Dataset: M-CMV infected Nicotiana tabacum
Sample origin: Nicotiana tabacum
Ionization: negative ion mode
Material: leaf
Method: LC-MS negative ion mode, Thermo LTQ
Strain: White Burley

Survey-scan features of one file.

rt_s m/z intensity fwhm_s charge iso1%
34 190.9 7.5e4 2 1 7
35 266.8 6.9e4 3 - -
35 275.1 3.0e4 3 1 10
35 151.0 8.2e3 4 - -
35 203.0 6.6e3 2 - -
36 132.9 2.5e6 3 1 4
36 194.8 3.6e5 3 1 4
36 230.9 8.8e4 3 - -
36 103.0 5.9e4 3 - -
36 117.1 5.5e4 2 1 7
36 115.1 4.3e4 3 - -
36 292.8 3.5e4 2 - -
36 259.1 2.4e4 3 - -
36 357.0 1.2e4 3 - -
36 390.6 7.1e3 1 - -
36 233.0 6.3e3 5 - -
36 454.8 5.8e3 4 - -
36 145.0 6.6e4 3 - -
36 274.2 1.2e4 4 - -
36 206.9 9.3e3 4 - -
37 146.1 2.6e5 1 1 8
37 244.0 2.9e4 2 - -
37 266.1 1.6e4 2 - -
37 288.9 6.2e3 4 - -
37 134.9 1.3e5 3 - -
37 191.1 8.2e4 2 1 13
37 209.0 5.3e4 2 - -
37 175.0 2.4e4 2 - -
37 105.0 1.4e4 2 - -
37 204.0 1.3e4 1 - -
37 170.1 8.2e3 1 - -
37 288.1 7.6e3 4 - -
37 307.0 6.8e3 3 - -
37 351.0 6.6e3 2 - -
37 119.0 6.2e3 2 - -
37 184.0 6.0e3 2 - -
37 384.9 6.0e3 3 - -
37 96.9 1.1e6 2 1 5
37 98.9 3.3e5 2 1 5
37 81.0 5.6e4 2 - -
37 173.0 2.2e4 2 - -
37 170.9 2.0e4 2 - -
37 113.0 1.9e4 2 - -
37 83.0 1.7e4 2 - -
37 229.0 1.6e4 2 - -
37 226.9 1.4e4 2 - -
37 93.0 1.2e4 2 - -
37 168.0 1.2e4 2 - -
37 153.0 1.1e4 1 - -
37 155.0 1.1e4 2 - -
37 253.0 1.0e4 4 - -
37 505.5 9.0e3 4 - -
37 326.9 8.7e3 2 - -
37 338.9 8.7e3 3 - -
37 386.9 8.5e3 4 - -
37 276.9 8.4e3 2 - -
37 361.0 8.4e3 4 - -
37 503.0 7.9e3 3 - -
37 456.0 7.7e3 1 - -
37 206.1 7.6e3 2 - -
37 304.0 7.6e3 2 - -
37 476.1 7.5e3 3 - -
37 325.0 7.4e3 1 - -
37 383.0 7.4e3 3 - -
37 340.0 7.3e3 4 - -
37 95.1 7.3e3 5 - -
37 412.8 7.2e3 3 - -
37 291.0 7.2e3 2 - -
37 419.1 7.1e3 3 - -
37 495.0 7.1e3 2 - -
37 400.0 7.0e3 3 - -
37 271.0 6.9e3 1 - -
37 462.3 6.9e3 3 - -
37 399.0 6.9e3 2 - -
37 358.1 6.7e3 3 - -
37 375.9 6.7e3 2 - -
37 559.0 6.7e3 3 - -
37 401.9 6.6e3 6 - -
37 268.9 6.6e3 4 - -
37 466.9 6.6e3 4 - -
37 530.7 6.5e3 3 - -
37 349.0 6.4e3 7 - -
37 507.7 6.4e3 4 - -
37 415.0 6.3e3 3 - -
37 648.9 6.3e3 5 - -
37 521.0 6.2e3 3 - -
37 322.9 6.2e3 4 - -
37 141.0 6.2e3 1 - -
37 392.9 6.1e3 5 - -
37 355.0 6.1e3 2 - -
37 483.0 6.0e3 3 - -
37 331.0 6.0e3 3 - -
37 521.9 5.9e3 2 - -
37 127.0 5.9e3 3 - -
37 615.8 5.9e3 3 - -
37 531.9 5.9e3 1 - -
37 668.8 5.9e3 4 - -
37 401.0 5.8e3 2 - -
37 542.1 5.8e3 5 - -
37 520.0 5.7e3 3 - -
